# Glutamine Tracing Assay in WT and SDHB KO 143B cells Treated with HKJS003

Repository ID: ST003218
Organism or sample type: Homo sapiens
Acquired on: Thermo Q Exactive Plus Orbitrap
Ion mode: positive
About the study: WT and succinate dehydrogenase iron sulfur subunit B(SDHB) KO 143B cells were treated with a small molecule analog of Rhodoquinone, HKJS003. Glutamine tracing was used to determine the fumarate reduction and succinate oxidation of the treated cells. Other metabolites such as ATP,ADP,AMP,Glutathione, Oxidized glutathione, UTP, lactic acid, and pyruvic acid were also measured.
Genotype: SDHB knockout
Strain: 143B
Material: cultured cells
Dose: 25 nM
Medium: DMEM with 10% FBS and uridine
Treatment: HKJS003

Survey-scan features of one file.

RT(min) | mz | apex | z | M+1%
4.18 | 508.343 | 2.9e4 | - | -
4.18 | 473.305 | 2.3e4 | - | -
4.21 | 103.087 | 4.3e4 | - | -
4.21 | 678.479 | 3.4e4 | - | -
4.21 | 154.123 | 3.4e4 | - | -
4.21 | 553.390 | 2.6e4 | - | -
4.21 | 220.170 | 2.2e4 | - | -
4.21 | 107.071 | 2.0e4 | - | -
4.23 | 165.102 | 2.5e4 | - | -
4.23 | 615.488 | 2.3e4 | - | -
4.23 | 326.378 | 2.2e4 | - | -
4.23 | 244.191 | 2.1e4 | - | -
4.26 | 335.106 | 4.1e5 | 1 | 20
4.26 | 271.095 | 3.4e5 | - | -
4.26 | 372.244 | 1.5e5 | - | -
4.26 | 251.077 | 7.1e4 | - | -
4.26 | 201.160 | 2.7e4 | - | -
4.26 | 200.201 | 2.2e4 | - | -
4.26 | 334.304 | 1.8e4 | - | -
4.28 | 269.101 | 2.5e5 | - | -
4.28 | 272.092 | 1.2e5 | - | -
4.28 | 130.164 | 5.0e4 | - | -
4.28 | 273.060 | 3.4e4 | - | -
4.28 | 198.185 | 2.8e4 | - | -
4.28 | 150.128 | 2.3e4 | - | -
4.31 | 257.113 | 4.4e4 | - | -
4.31 | 393.298 | 3.3e4 | - | -
4.31 | 280.163 | 3.0e4 | - | -
4.31 | 183.149 | 2.5e4 | - | -
4.31 | 187.108 | 2.4e4 | - | -
4.33 | 197.129 | 5.3e4 | - | -
4.33 | 123.081 | 2.8e4 | - | -
4.33 | 185.165 | 2.7e4 | - | -
4.33 | 234.185 | 2.5e4 | - | -
4.33 | 172.147 | 2.2e4 | - | -
4.35 | 272.099 | 5.5e4 | - | -
4.35 | 140.038 | 3.8e4 | - | -
4.35 | 133.099 | 3.6e4 | - | -
4.35 | 72.045 | 3.4e4 | - | -
4.35 | 489.213 | 3.2e4 | - | -
